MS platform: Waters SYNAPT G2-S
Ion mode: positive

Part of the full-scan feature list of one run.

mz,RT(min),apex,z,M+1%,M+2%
143.031,9.93,1.3e2,-,-,-
611.183,9.95,1.8e2,-,-,-
218.930,9.98,2.4e2,-,-,-
118.086,9.98,2.3e2,-,-,-
136.930,9.98,2.2e2,-,-,-
255.106,9.98,2.1e2,-,-,-
346.310,9.98,2.0e2,-,-,-
310.200,9.98,1.3e2,-,-,-
832.247,9.99,3.3e2,-,-,-
212.091,9.99,2.8e2,-,-,-
256.120,9.99,2.7e2,-,-,-
240.230,9.99,2.4e2,-,-,-
752.235,9.99,2.4e2,-,-,-
165.114,9.99,1.9e2,-,-,-
198.075,9.99,1.3e2,-,-,-
268.266,9.99,1.3e2,-,-,-
194.118,10.01,3.2e2,-,-,-
250.037,10.01,2.0e2,-,-,-
315.084,10.01,1.9e2,-,-,-
213.240,10.01,1.5e2,-,-,-
376.358,10.01,1.3e2,-,-,-
401.122,10.01,1.2e2,-,-,-
318.920,10.03,2.2e2,-,-,-
306.312,10.03,1.6e2,-,-,-
136.062,10.03,1.3e2,-,-,-
833.242,10.05,3.2e2,-,-,-
710.207,10.05,3.0e2,-,-,-
240.233,10.05,2.9e2,-,-,-
237.153,10.05,2.9e2,-,-,-
171.150,10.05,2.8e2,-,-,-
210.112,10.05,2.6e2,-,-,-
340.898,10.05,1.9e2,-,-,-
169.134,10.06,2.7e2,-,-,-
158.950,10.06,2.7e2,-,-,-
230.140,10.06,2.2e2,-,-,-
268.301,10.06,2.0e2,-,-,-
164.091,10.06,1.5e2,-,-,-
284.134,10.06,1.2e2,-,-,-
280.098,10.08,2.0e2,-,-,-
687.199,10.08,2.0e2,-,-,-
459.474,10.10,2.7e2,-,-,-
101.060,10.10,1.6e2,-,-,-
302.946,10.11,2.1e2,-,-,-
762.217,10.11,1.7e2,-,-,-
388.394,10.11,1.5e2,-,-,-
239.149,10.11,1.3e2,-,-,-
234.909,10.11,1.2e2,-,-,-
378.858,10.13,1.7e2,-,-,-
374.339,10.13,1.5e2,-,-,-
332.359,10.13,1.2e2,-,-,-
324.927,10.15,1.7e2,-,-,-
139.123,10.15,1.4e2,-,-,-
833.252,10.15,1.3e2,-,-,-
213.113,10.17,1.7e2,-,-,-
336.896,10.17,1.6e2,-,-,-
401.117,10.17,1.4e2,-,-,-
300.326,10.17,1.3e2,-,-,-
658.510,10.17,1.2e2,-,-,-
780.245,10.17,1.2e2,-,-,-
834.250,10.18,1.5e2,-,-,-
226.143,10.18,1.5e2,-,-,-
103.956,10.18,1.4e2,-,-,-
258.279,10.20,2.0e2,-,-,-
332.307,10.20,1.8e2,-,-,-
316.906,10.20,1.5e2,-,-,-
332.888,10.20,1.4e2,-,-,-
124.088,10.22,3.4e2,-,-,-
710.196,10.22,1.9e2,-,-,-
309.168,10.22,1.3e2,-,-,-
381.146,10.25,3.3e2,-,-,-
835.233,10.25,2.3e2,1,60,-
459.480,10.25,1.3e2,-,-,-
332.953,10.25,1.3e2,-,-,-
380.854,10.25,1.3e2,-,-,-
127.058,10.25,1.2e2,-,-,-
241.271,10.26,4.4e2,-,-,-
686.196,10.26,4.4e2,-,-,-
130.086,10.26,1.6e2,-,-,-
376.356,10.26,1.5e2,-,-,-
194.154,10.28,2.5e2,-,-,-
133.063,10.28,1.6e2,-,-,-
332.960,10.28,1.6e2,-,-,-
362.884,10.28,1.3e2,-,-,-
362.367,10.30,3.4e2,-,-,-
242.103,10.30,1.5e2,-,-,-
459.473,10.31,3.5e2,-,-,-
686.206,10.33,3.5e2,-,-,-
833.245,10.33,2.4e2,-,-,-
315.083,10.33,2.2e2,-,-,-
217.104,10.33,2.0e2,-,-,-
762.209,10.35,1.3e2,-,-,-
172.097,10.37,1.6e2,-,-,-
760.225,10.38,4.0e2,-,-,-
487.504,10.38,2.0e2,-,-,-
180.975,10.38,1.5e2,-,-,-
762.219,10.38,1.4e2,-,-,-
138.055,10.40,4.3e2,-,-,-
103.076,10.40,2.6e2,-,-,-
152.071,10.40,1.8e2,-,-,-
362.373,10.40,1.5e2,-,-,-
310.200,10.40,1.4e2,-,-,-
150.113,10.40,1.4e2,-,-,-
332.886,10.40,1.3e2,-,-,-
751.229,10.42,4.4e2,-,-,-
170.081,10.42,3.6e2,-,-,-
186.022,10.42,2.7e2,-,-,-
836.234,10.42,2.1e2,-,-,-
180.102,10.42,1.6e2,-,-,-
388.389,10.42,1.6e2,-,-,-
256.081,10.42,1.2e2,-,-,-
125.071,10.42,1.2e2,-,-,-
611.183,10.43,1.9e2,-,-,-
309.163,10.45,2.2e2,-,-,-
710.210,10.45,2.2e2,-,-,-
354.284,10.45,2.0e2,-,-,-
401.118,10.45,1.8e2,-,-,-
751.218,10.45,1.6e2,-,-,-
118.087,10.45,1.6e2,-,-,-
284.133,10.45,1.2e2,-,-,-
471.185,10.45,1.2e2,-,-,-
255.132,10.47,3.8e2,-,-,-
241.272,10.47,3.1e2,-,-,-
314.143,10.47,2.4e2,-,-,-
136.062,10.47,1.7e2,-,-,-
175.132,10.49,2.1e2,-,-,-
348.326,10.49,2.1e2,-,-,-
228.086,10.49,1.4e2,-,-,-
242.101,10.49,1.3e2,-,-,-
149.023,10.51,1.3e2,-,-,-
309.169,10.51,1.3e2,-,-,-
231.124,10.51,1.2e2,-,-,-
378.856,10.57,1.5e2,-,-,-
241.268,10.58,2.3e2,-,-,-
258.281,10.58,1.5e2,-,-,-
684.209,10.60,2.7e2,-,-,-
280.095,10.60,2.1e2,-,-,-
230.138,10.62,1.6e2,-,-,-
256.114,10.62,1.4e2,-,-,-
685.206,10.63,3.5e2,-,-,-
324.928,10.63,1.9e2,-,-,-
381.144,10.63,1.8e2,-,-,-
376.359,10.63,1.2e2,-,-,-
166.097,10.67,1.5e2,-,-,-
306.302,10.69,3.3e2,-,-,-
230.142,10.69,2.2e2,-,-,-
187.126,10.69,1.5e2,-,-,-
343.296,10.69,1.4e2,-,-,-
149.025,10.72,1.7e2,-,-,-
299.111,10.72,1.5e2,-,-,-
610.181,10.74,3.5e2,-,-,-
833.228,10.74,2.8e2,-,-,-
194.152,10.74,2.0e2,-,-,-
612.176,10.74,1.3e2,-,-,-
124.039,10.74,1.3e2,-,-,-
686.189,10.78,1.9e2,-,-,-
180.977,10.78,1.4e2,-,-,-
103.956,10.78,1.3e2,-,-,-
284.130,10.78,1.3e2,-,-,-
132.102,10.78,1.2e2,-,-,-
686.209,10.80,2.0e2,-,-,-
780.250,10.80,1.3e2,-,-,-
103.075,10.82,1.5e2,-,-,-
240.232,10.82,1.4e2,-,-,-
280.092,10.82,1.4e2,-,-,-
316.907,10.82,1.3e2,-,-,-
210.111,10.83,2.9e2,-,-,-
348.322,10.83,2.5e2,-,-,-
832.248,10.83,2.0e2,-,-,-
762.213,10.83,1.7e2,-,-,-
832.222,10.83,1.5e2,-,-,-
385.145,10.85,1.8e2,-,-,-
760.202,10.85,1.7e2,-,-,-
186.022,10.85,1.6e2,-,-,-
144.101,10.85,1.4e2,-,-,-
332.977,10.85,1.3e2,-,-,-
258.277,10.85,1.2e2,-,-,-
401.118,10.87,2.1e2,-,-,-
180.903,10.89,1.6e2,-,-,-
761.224,10.89,1.6e2,-,-,-
487.157,10.89,1.4e2,-,-,-
684.192,10.90,4.1e2,-,-,-
124.088,10.90,4.0e2,-,-,-
687.201,10.90,1.3e2,-,-,-
250.036,10.90,1.2e2,-,-,-
758.228,10.92,2.8e2,-,-,-
182.987,10.92,2.2e2,-,-,-
194.154,10.92,2.1e2,-,-,-
149.023,10.92,1.5e2,-,-,-
348.326,10.94,3.1e2,-,-,-
326.377,10.94,2.0e2,-,-,-
199.181,10.94,1.6e2,-,-,-
557.218,10.94,1.6e2,-,-,-
139.123,10.94,1.4e2,-,-,-
311.161,10.94,1.2e2,-,-,-
194.117,10.95,3.5e2,-,-,-
180.973,10.95,1.5e2,-,-,-
129.102,10.95,1.4e2,-,-,-
184.061,10.95,1.4e2,-,-,-
381.145,10.97,3.5e2,-,-,-
833.241,10.97,3.1e2,-,-,-
459.196,10.97,2.9e2,-,-,-
340.901,10.97,2.2e2,-,-,-
206.042,10.97,2.1e2,-,-,-
136.931,10.97,1.9e2,-,-,-
346.343,10.97,1.4e2,-,-,-
213.113,10.97,1.3e2,-,-,-
283.173,10.97,1.2e2,-,-,-
299.104,10.99,1.8e2,-,-,-
486.500,11.01,3.4e2,-,-,-
170.128,11.01,3.0e2,-,-,-
171.149,11.01,2.6e2,-,-,-
241.269,11.01,2.5e2,-,-,-
280.096,11.01,2.3e2,-,-,-
182.190,11.01,2.1e2,-,-,-
212.088,11.01,2.0e2,-,-,-
230.246,11.01,1.4e2,-,-,-
169.133,11.02,3.3e2,-,-,-
693.177,11.02,1.8e2,-,-,-
175.132,11.02,1.5e2,-,-,-
300.151,11.02,1.4e2,-,-,-
760.232,11.02,1.4e2,-,-,-
253.153,11.05,3.3e2,-,-,-
256.117,11.05,2.7e2,-,-,-
133.064,11.05,1.8e2,-,-,-
186.022,11.07,1.6e2,-,-,-
346.311,11.09,1.8e2,-,-,-
332.303,11.09,1.3e2,-,-,-
314.142,11.09,1.2e2,-,-,-
255.133,11.10,3.2e2,-,-,-
354.282,11.10,2.2e2,-,-,-
236.927,11.10,1.2e2,-,-,-
182.081,11.12,1.5e2,-,-,-
139.123,11.12,1.2e2,-,-,-
362.369,11.14,3.0e2,-,-,-
129.102,11.14,1.7e2,-,-,-
687.199,11.14,1.6e2,-,-,-
217.103,11.14,1.6e2,-,-,-
380.856,11.14,1.3e2,-,-,-
381.146,11.15,3.8e2,-,-,-
751.228,11.15,3.8e2,1,58,-
256.120,11.15,2.7e2,-,-,-
515.533,11.15,2.5e2,-,-,-
209.153,11.15,1.7e2,-,-,-
226.180,11.15,1.6e2,-,-,-
218.931,11.15,1.4e2,-,-,-
240.230,11.17,3.3e2,-,-,-
486.497,11.17,3.1e2,-,-,-
136.062,11.17,1.9e2,-,-,-
378.857,11.17,1.7e2,-,-,-
835.229,11.17,1.6e2,-,-,-
231.123,11.17,1.6e2,-,-,-
411.100,11.17,1.6e2,-,-,-
376.355,11.17,1.5e2,-,-,-
686.210,11.17,1.5e2,-,-,-
280.095,11.19,3.1e2,-,-,-
515.538,11.19,1.8e2,-,-,-
268.298,11.19,1.7e2,-,-,-
332.944,11.21,2.1e2,-,-,-
335.341,11.21,1.7e2,-,-,-
144.101,11.21,1.3e2,-,-,-
685.207,11.22,2.2e2,-,-,-
206.045,11.22,1.7e2,-,-,-
385.144,11.22,1.5e2,-,-,-
324.926,11.22,1.2e2,-,-,-
833.236,11.24,3.5e2,1,41,-
751.234,11.24,2.9e2,-,-,-
196.879,11.24,1.8e2,-,-,-
133.063,11.24,1.6e2,-,-,-
176.960,11.24,1.6e2,-,-,-
612.180,11.24,1.4e2,-,-,-
258.280,11.26,1.6e2,-,-,-
399.247,11.26,1.2e2,-,-,-
212.091,11.27,3.5e2,-,-,-
751.224,11.27,2.6e2,-,-,-
182.987,11.27,2.4e2,-,-,-
487.157,11.27,1.8e2,-,-,-
138.055,11.29,3.5e2,-,-,-
299.109,11.29,3.3e2,-,-,-
759.224,11.29,3.1e2,-,-,-
486.502,11.29,2.9e2,-,-,-
459.476,11.29,2.2e2,-,-,-
136.931,11.29,1.9e2,-,-,-
354.284,11.29,1.9e2,-,-,-
150.112,11.29,1.7e2,-,-,-
780.242,11.29,1.6e2,-,-,-
181.169,11.29,1.5e2,-,-,-
300.151,11.29,1.2e2,-,-,-
256.116,11.32,3.8e2,-,-,-
315.085,11.32,3.2e2,-,-,-
834.226,11.32,2.8e2,-,-,-
761.214,11.34,3.1e2,-,-,-
280.963,11.34,2.4e2,-,-,-
182.191,11.34,1.8e2,-,-,-
255.102,11.35,2.6e2,-,-,-
154.087,11.35,1.2e2,-,-,-
184.060,11.37,1.6e2,-,-,-
284.131,11.37,1.2e2,-,-,-
118.086,11.39,1.8e2,-,-,-
760.202,11.39,1.8e2,-,-,-
253.154,11.41,3.1e2,-,-,-
237.152,11.41,2.1e2,-,-,-
196.877,11.41,1.5e2,-,-,-
206.043,11.41,1.3e2,-,-,-
834.236,11.42,3.5e2,-,-,-
165.112,11.42,2.1e2,-,-,-
762.210,11.42,1.2e2,-,-,-
285.332,11.44,4.2e2,-,-,-
124.087,11.44,3.7e2,-,-,-
212.238,11.46,2.8e2,-,-,-
242.099,11.46,1.4e2,-,-,-
686.192,11.47,3.6e2,-,-,-
187.127,11.47,1.8e2,-,-,-
170.129,11.51,2.1e2,-,-,-
834.224,11.51,1.9e2,-,-,-
139.122,11.51,1.5e2,-,-,-
180.904,11.54,2.4e2,-,-,-
182.153,11.54,2.0e2,-,-,-
181.169,11.54,1.9e2,-,-,-
230.139,11.54,1.8e2,-,-,-
340.899,11.56,1.2e2,-,-,-
610.181,11.59,2.2e2,-,-,-
280.095,11.59,1.9e2,-,-,-
115.903,11.61,1.6e2,-,-,-
182.086,11.62,1.5e2,-,-,-
362.366,11.64,2.7e2,-,-,-
833.238,11.64,2.7e2,-,-,-
237.153,11.64,2.3e2,-,-,-
194.114,11.67,2.0e2,-,-,-
326.377,11.67,1.6e2,-,-,-
115.373,11.67,1.3e2,-,-,-
182.176,11.69,1.5e2,-,-,-
115.403,11.71,2.9e2,-,-,-
115.383,11.71,2.7e2,-,-,-
115.749,11.71,2.5e2,-,-,-
170.080,11.71,2.2e2,-,-,-
115.320,11.71,2.2e2,-,-,-
381.140,11.71,1.7e2,-,-,-
759.212,11.76,4.0e2,-,-,-
115.919,11.78,3.9e2,-,-,-
115.711,11.79,3.5e2,-,-,-
158.951,11.79,2.9e2,-,-,-
182.171,11.79,2.7e2,-,-,-
300.150,11.79,1.3e2,-,-,-
115.796,11.81,4.2e2,-,-,-
115.805,11.81,3.6e2,-,-,-
115.428,11.81,2.9e2,-,-,-
182.858,11.81,2.7e2,-,-,-
401.120,11.83,3.2e2,-,-,-
212.091,11.83,2.4e2,-,-,-
171.148,11.83,2.4e2,-,-,-
182.143,11.83,2.0e2,-,-,-
115.344,11.86,3.8e2,-,-,-
115.776,11.86,2.9e2,-,-,-
115.461,11.86,2.5e2,-,-,-
115.941,11.86,2.5e2,-,-,-
761.223,11.86,1.6e2,-,-,-
115.812,11.87,3.3e2,-,-,-
182.777,11.87,3.2e2,-,-,-
182.723,11.87,2.9e2,-,-,-
182.061,11.87,2.8e2,-,-,-
182.636,11.89,3.7e2,-,-,-
182.219,11.89,3.6e2,-,-,-
182.309,11.89,3.0e2,-,-,-
315.083,11.93,4.2e2,-,-,-
241.272,11.93,3.3e2,-,-,-
610.181,11.93,2.6e2,-,-,-
182.023,11.94,3.6e2,-,-,-
115.755,11.96,2.6e2,-,-,-
182.829,11.98,2.8e2,-,-,-
115.801,11.99,3.6e2,-,-,-
759.218,11.99,3.4e2,-,-,-
115.702,12.01,3.9e2,-,-,-
182.854,12.03,3.6e2,-,-,-
116.264,12.03,3.4e2,-,-,-
182.900,12.03,3.0e2,-,-,-
182.254,12.03,2.9e2,-,-,-
115.924,12.05,4.2e2,-,-,-
182.883,12.06,4.3e2,-,-,-
182.276,12.06,3.9e2,-,-,-
182.152,12.08,4.5e2,-,-,-
118.308,12.08,3.0e2,-,-,-
115.216,12.13,4.3e2,-,-,-
118.263,12.13,4.3e2,-,-,-
115.228,12.13,3.6e2,-,-,-
182.248,12.13,3.4e2,-,-,-
182.961,12.13,2.8e2,-,-,-
182.744,12.14,4.2e2,-,-,-
115.489,12.16,4.2e2,-,-,-
118.516,12.16,3.9e2,-,-,-
117.913,12.16,3.2e2,-,-,-
832.233,12.16,2.9e2,-,-,-
182.474,12.18,4.3e2,-,-,-
115.496,12.18,4.2e2,-,-,-
115.164,12.18,4.1e2,-,-,-
182.111,12.18,3.9e2,-,-,-
118.296,12.18,3.8e2,-,-,-
182.382,12.18,3.5e2,-,-,-
115.455,12.19,4.4e2,-,-,-
182.167,12.19,4.1e2,-,-,-
117.934,12.19,2.8e2,-,-,-
